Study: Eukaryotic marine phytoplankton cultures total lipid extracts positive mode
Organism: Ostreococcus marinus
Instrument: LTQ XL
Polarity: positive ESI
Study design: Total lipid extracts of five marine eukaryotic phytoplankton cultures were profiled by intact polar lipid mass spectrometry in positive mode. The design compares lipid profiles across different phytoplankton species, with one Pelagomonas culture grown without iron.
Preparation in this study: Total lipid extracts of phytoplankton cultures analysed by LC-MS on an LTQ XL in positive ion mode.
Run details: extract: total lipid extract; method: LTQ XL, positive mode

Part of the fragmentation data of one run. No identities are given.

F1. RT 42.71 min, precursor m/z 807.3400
mzs: [607.408, 359.242, 745.270, 608.433, 341.227, 621.388, 361.343, 360.326, 746.236, 303.239]
intensities: [1000, 348, 131, 96, 35, 32, 28, 27, 24, 22]

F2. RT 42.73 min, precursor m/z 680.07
mzs: [479.258, 663.298, 480.256, 481.252, 200.979, 662.348, 610.809, 661.380, 623.289, 612.660, 660.619, 544.768, 542.804, 634.557, 624.472, 611.775]
intensities: [1000, 370, 295, 170, 103, 73, 70, 49, 38, 35, 31, 29, 28, 22, 21, 20]

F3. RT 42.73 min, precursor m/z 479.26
mzs: [249.070, 175.098, 187.123, 143.041, 157.064, 158.798, 213.097, 168.936, 215.189, 203.014, 132.960, 277.168, 233.123, 250.229, 225.207, 173.109, 171.131, 228.177, 141.976, 167.215, 185.091, 303.346, 201.140, 385.239, 131.144, 302.250, 146.132, 165.083]
intensities: [1000, 448, 149, 143, 118, 107, 90, 84, 79, 77, 63, 61, 51, 50, 47, 47, 46, 43, 43, 41, 39, 38, 38, 36, 29, 29, 25, 24]

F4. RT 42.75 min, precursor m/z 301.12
mzs: [171.005, 189.002, 172.004, 189.948]
intensities: [1000, 961, 111, 91]

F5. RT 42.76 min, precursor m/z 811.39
mzs: [793.251, 611.399, 610.380, 359.199, 608.305, 360.294, 748.349, 609.359, 749.249, 612.400, 537.504, 593.471, 764.457, 742.678, 674.734, 750.428]
intensities: [1000, 242, 158, 122, 76, 65, 64, 61, 52, 49, 35, 35, 27, 26, 23, 20]

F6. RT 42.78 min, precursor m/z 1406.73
mzs: [1358.457, 1382.214, 1322.051, 1367.941, 1393.393, 1330.932, 1360.737, 1371.541, 1385.009, 1320.864, 1332.391, 1342.812, 1267.931, 1386.713, 1388.092, 1342.144, 1013.197, 1369.521, 742.411, 1277.605, 1150.357, 1270.413, 1100.735, 894.428, 1318.748, 1214.801, 1212.232, 1345.675]
intensities: [1000, 529, 364, 335, 278, 195, 182, 162, 156, 155, 154, 141, 141, 138, 129, 127, 123, 118, 107, 102, 99, 93, 91, 91, 89, 84, 84, 84]

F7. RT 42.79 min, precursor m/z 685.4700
mzs: [429.018, 340.965, 430.003, 355.000, 431.087, 342.043, 616.654, 266.993, 650.561, 343.064, 356.089, 667.417, 638.884, 666.134, 651.517, 661.426, 467.341, 548.822, 640.300, 668.575, 445.093, 615.699, 669.298, 281.074, 485.377, 357.113, 625.106, 675.082]
intensities: [1000, 356, 305, 220, 173, 109, 92, 86, 78, 70, 69, 66, 55, 47, 46, 43, 41, 40, 39, 38, 34, 32, 32, 32, 28, 27, 26, 25]

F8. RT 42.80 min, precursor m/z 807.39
mzs: [607.351, 359.266, 608.344, 745.194, 360.259, 341.241, 361.330, 789.229, 621.480]
intensities: [1000, 390, 161, 156, 39, 32, 30, 28, 24]

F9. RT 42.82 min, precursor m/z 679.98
mzs: [479.246, 663.120, 480.261, 200.996, 481.318, 612.621, 661.500, 610.722, 611.562, 660.559, 542.690, 633.881, 620.268, 622.564, 369.180, 621.341, 544.832, 623.474, 543.827]
intensities: [1000, 454, 288, 151, 95, 81, 74, 68, 39, 37, 36, 35, 26, 26, 23, 22, 21, 21, 20]

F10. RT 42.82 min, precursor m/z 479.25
mzs: [249.069, 175.059, 142.997, 223.236, 173.180, 157.108, 187.091, 199.214, 213.233, 221.136, 409.151, 147.064, 181.187, 400.138, 176.984, 185.053, 259.012, 461.464, 250.152, 171.103, 169.142, 159.042, 241.300, 163.184, 133.028, 251.195, 419.921, 183.199]
intensities: [1000, 577, 275, 242, 239, 185, 135, 130, 127, 107, 100, 99, 96, 90, 88, 84, 83, 76, 75, 74, 73, 71, 65, 62, 61, 59, 58, 53]

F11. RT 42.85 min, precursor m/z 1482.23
mzs: [1451.763, 1436.805, 1467.856, 1450.812, 1456.446, 1454.080, 1389.973, 1404.396, 1344.173, 1461.612, 1337.153, 1418.218, 1459.055, 1452.504, 805.423, 1430.719, 755.436, 1424.771, 1368.635, 1458.199, 1220.633, 1365.377, 1466.370, 667.148, 687.583, 1418.966, 1150.988, 1333.778]
intensities: [1000, 882, 811, 713, 564, 484, 445, 420, 381, 339, 310, 272, 269, 262, 261, 260, 243, 240, 237, 236, 223, 213, 211, 210, 206, 197, 191, 190]

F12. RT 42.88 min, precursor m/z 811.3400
mzs: [793.258, 611.433, 610.519, 359.291, 748.349, 749.315, 612.439, 608.367, 360.312, 609.424, 593.570, 743.661, 537.564, 538.574, 750.242, 775.403]
intensities: [1000, 187, 126, 85, 47, 47, 45, 44, 41, 37, 31, 29, 28, 22, 22, 20]

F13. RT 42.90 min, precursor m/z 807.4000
mzs: [607.371, 359.242, 608.454, 745.379, 744.710, 621.465, 360.244, 361.263, 341.265, 303.191, 746.403]
intensities: [1000, 344, 171, 118, 53, 37, 36, 35, 34, 31, 23]

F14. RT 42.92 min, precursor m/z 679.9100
mzs: [479.235, 663.424, 480.329, 662.375, 661.186, 610.690, 542.646, 200.933, 612.754, 611.768, 634.633, 481.380, 544.780, 623.102, 539.834, 620.728, 632.693, 619.456, 633.986, 249.038, 621.984, 562.893, 644.490, 567.079, 635.484, 543.353, 552.809, 643.189]
intensities: [1000, 385, 264, 190, 161, 139, 115, 107, 98, 63, 55, 49, 44, 44, 41, 41, 36, 36, 32, 30, 30, 28, 28, 27, 25, 22, 22, 21]

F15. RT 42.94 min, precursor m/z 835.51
mzs: [635.424, 359.224, 636.452, 773.273, 772.325, 817.234, 360.263, 774.292, 766.680, 818.396, 771.484, 634.491, 816.211, 789.360, 812.421, 698.813, 341.292, 788.476, 361.321, 799.229, 633.445, 652.708, 650.571, 767.552, 765.756, 768.555, 699.625, 811.572]
intensities: [1000, 450, 354, 296, 214, 117, 107, 94, 78, 76, 71, 66, 42, 40, 37, 37, 36, 35, 34, 33, 32, 31, 30, 29, 27, 27, 27, 27]

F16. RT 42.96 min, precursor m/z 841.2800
mzs: [609.305, 641.368, 610.333, 323.136, 249.081, 639.419, 822.347, 607.256, 642.428, 779.456, 355.255, 640.496, 772.867, 794.553, 823.274, 805.554]
intensities: [1000, 417, 188, 149, 96, 66, 56, 54, 51, 43, 36, 35, 27, 26, 26, 25]

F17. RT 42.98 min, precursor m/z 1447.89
mzs: [1408.336, 1421.800, 1416.502, 1419.154, 1171.388, 971.875, 1428.561, 1378.321, 1431.071, 1225.063, 1413.137, 1385.380, 1430.091, 1283.469, 1397.650, 1310.402, 1342.677, 1423.136, 647.143, 1410.061, 1232.683, 636.621, 1038.273, 1432.730, 1230.319, 1381.845, 1193.086, 1275.979]
intensities: [1000, 862, 648, 574, 500, 328, 317, 303, 255, 245, 232, 227, 225, 208, 199, 199, 194, 193, 162, 160, 160, 153, 151, 149, 144, 136, 122, 121]

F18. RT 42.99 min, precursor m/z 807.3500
mzs: [607.376, 359.190, 745.304, 608.462, 361.345, 744.660, 789.194, 621.484, 360.274, 341.268, 303.222, 746.344, 670.651]
intensities: [1000, 323, 128, 123, 33, 33, 32, 31, 31, 26, 23, 21, 21]

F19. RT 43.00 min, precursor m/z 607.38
mzs: [359.223, 361.363, 341.312, 303.284, 360.283, 331.184, 379.320, 377.295, 261.109, 285.295]
intensities: [1000, 132, 102, 85, 40, 39, 27, 25, 24, 21]

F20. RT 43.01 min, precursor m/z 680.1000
mzs: [663.275, 479.224, 480.310, 481.356, 612.749, 661.372, 610.659, 544.868, 200.985, 632.678, 678.552, 542.712, 660.603, 623.409, 624.321, 634.685, 622.745, 554.709, 408.793, 633.878, 579.754, 621.403, 575.505, 611.822, 656.488, 636.596, 430.868]
intensities: [1000, 558, 157, 120, 118, 114, 81, 80, 70, 68, 60, 55, 47, 45, 38, 38, 35, 33, 31, 30, 29, 26, 26, 26, 26, 23, 23]

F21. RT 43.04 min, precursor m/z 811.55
mzs: [793.252, 611.414, 610.416, 359.263, 612.338, 609.433, 360.225, 749.272, 608.394, 742.812, 794.365, 764.616, 748.226, 361.286]
intensities: [1000, 200, 121, 85, 75, 62, 50, 48, 40, 38, 34, 28, 27, 22]

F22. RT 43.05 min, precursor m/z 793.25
mzs: [593.438, 345.224, 327.220, 347.142, 289.206]
intensities: [1000, 392, 111, 26, 24]

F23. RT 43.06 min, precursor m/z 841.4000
mzs: [609.355, 641.315, 610.422, 323.131, 642.384, 249.052, 779.472, 355.243, 822.481, 639.294, 805.331, 817.029, 773.648, 704.649]
intensities: [1000, 422, 225, 109, 97, 75, 47, 38, 32, 26, 25, 22, 22, 21]

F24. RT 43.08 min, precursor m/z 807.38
mzs: [607.426, 359.242, 608.494, 745.279, 606.796, 360.352, 341.257, 621.424, 738.657, 746.319, 670.716, 361.208, 303.158, 379.279, 373.257, 744.408, 789.421, 788.468]
intensities: [1000, 403, 193, 135, 75, 45, 45, 40, 35, 33, 32, 29, 27, 26, 24, 23, 22, 22]

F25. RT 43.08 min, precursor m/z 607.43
mzs: [359.216, 361.299, 341.270, 360.264, 303.261, 261.145, 305.275, 175.062, 331.232, 357.284]
intensities: [1000, 124, 108, 94, 80, 56, 38, 25, 23, 21]

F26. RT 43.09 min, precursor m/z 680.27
mzs: [663.279, 479.188, 610.669, 481.310, 480.195, 544.821, 661.118, 612.792, 611.822, 408.846, 634.721, 201.095, 632.794, 678.526, 542.666, 623.485, 226.943]
intensities: [1000, 270, 110, 96, 91, 61, 61, 61, 46, 41, 39, 32, 30, 25, 22, 22, 21]

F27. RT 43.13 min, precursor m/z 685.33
mzs: [429.031, 340.958, 430.001, 354.984, 431.107, 342.079, 616.771, 267.086, 615.908, 356.115, 617.934, 650.495, 667.588, 548.902, 637.832, 343.055, 638.736, 666.711, 221.196, 280.942, 548.152, 501.538, 324.965, 651.704, 598.625, 485.326, 665.604, 625.389]
intensities: [1000, 367, 358, 214, 159, 94, 87, 82, 66, 66, 63, 63, 60, 58, 57, 57, 56, 49, 45, 42, 40, 39, 37, 32, 31, 30, 29, 29]

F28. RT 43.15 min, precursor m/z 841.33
mzs: [609.338, 641.277, 610.362, 323.144, 249.158, 642.447, 607.385, 355.123, 639.383, 779.408, 794.580, 772.646, 704.476, 822.476, 809.364]
intensities: [1000, 423, 167, 126, 93, 71, 55, 54, 50, 47, 27, 25, 23, 23, 20]

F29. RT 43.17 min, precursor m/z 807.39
mzs: [607.380, 359.173, 608.377, 745.228, 670.644, 738.523, 360.237, 341.223, 361.244, 746.314, 789.326, 622.425, 621.451, 379.381, 744.469]
intensities: [1000, 350, 195, 120, 55, 52, 40, 39, 37, 35, 31, 29, 26, 24, 21]

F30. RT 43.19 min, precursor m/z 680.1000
mzs: [663.397, 479.222, 662.756, 612.684, 544.720, 610.742, 661.262, 481.208, 611.709, 623.091, 480.273, 408.881, 632.879, 542.778, 660.453, 430.932, 648.141, 634.682, 476.843, 201.019, 498.903, 649.626, 564.691, 498.156, 619.286, 646.782, 552.729, 500.308]
intensities: [1000, 578, 401, 275, 272, 236, 212, 204, 136, 118, 117, 104, 101, 97, 68, 65, 60, 59, 57, 53, 45, 43, 41, 39, 39, 39, 38, 38]
